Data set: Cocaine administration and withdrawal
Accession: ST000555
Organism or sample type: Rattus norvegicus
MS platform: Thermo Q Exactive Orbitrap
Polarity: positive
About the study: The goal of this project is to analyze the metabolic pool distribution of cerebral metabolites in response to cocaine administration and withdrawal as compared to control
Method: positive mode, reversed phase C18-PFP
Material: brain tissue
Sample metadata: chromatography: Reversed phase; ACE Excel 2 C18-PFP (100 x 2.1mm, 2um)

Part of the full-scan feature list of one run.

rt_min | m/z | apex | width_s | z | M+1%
2.81 | 563.6 | 3.0e5 | 2 | - | -
2.81 | 739.3 | 2.1e5 | 2 | - | -
2.81 | 95.7 | 2.0e5 | 3 | - | -
2.81 | 652.2 | 1.6e5 | 5 | 1 | 31
2.82 | 388.2 | 5.1e5 | 2 | 1 | 20
2.82 | 970.6 | 2.8e5 | 2 | - | -
2.82 | 808.7 | 2.7e5 | 3 | - | -
2.83 | 727.3 | 1.8e5 | 2 | - | -
2.84 | 510.0 | 7.3e5 | 2 | 1 | 5
2.84 | 970.0 | 3.8e5 | 3 | - | -
2.84 | 698.4 | 2.3e5 | 2 | 1 | 19
2.85 | 679.8 | 2.5e5 | 2 | - | -
2.85 | 610.2 | 1.8e5 | 4 | 1 | 19
2.86 | 752.6 | 3.6e5 | 2 | 1 | 33
2.87 | 377.2 | 5.1e6 | 2 | 1 | 20
2.87 | 635.0 | 5.8e5 | 6 | - | -
2.87 | 846.2 | 3.9e5 | 2 | - | -
2.87 | 508.2 | 2.4e5 | 3 | - | -
2.87 | 860.5 | 1.7e5 | 3 | 1 | 55
2.88 | 594.7 | 1.9e5 | 4 | 1 | 31
2.89 | 789.7 | 1.9e6 | 2 | - | -
2.89 | 506.4 | 2.2e5 | 3 | - | -
2.89 | 591.9 | 1.9e5 | 2 | - | -
2.89 | 236.0 | 1.6e5 | 2 | 1 | 15
2.89 | 605.7 | 1.6e5 | 3 | 1 | 21
2.90 | 592.6 | 3.7e6 | 2 | - | -
2.90 | 474.2 | 4.8e5 | 3 | 1 | 12
2.90 | 675.3 | 2.0e5 | 5 | - | -
2.90 | 570.7 | 1.9e5 | 2 | - | -
2.90 | 793.2 | 6.7e5 | 3 | - | -
2.90 | 972.9 | 5.9e5 | 4 | - | -
2.90 | 810.9 | 3.3e5 | 3 | 1 | 27
2.90 | 789.0 | 1.6e5 | 3 | - | -
2.91 | 972.5 | 2.3e5 | 2 | - | -
2.91 | 468.6 | 2.2e5 | 2 | 1 | 12
2.92 | 546.0 | 5.4e5 | 3 | - | -
2.92 | 624.5 | 2.8e5 | 3 | 1 | 14
2.92 | 654.5 | 2.5e5 | 2 | - | -
2.92 | 818.5 | 4.1e6 | 2 | - | -
2.92 | 824.3 | 1.6e5 | 2 | - | -
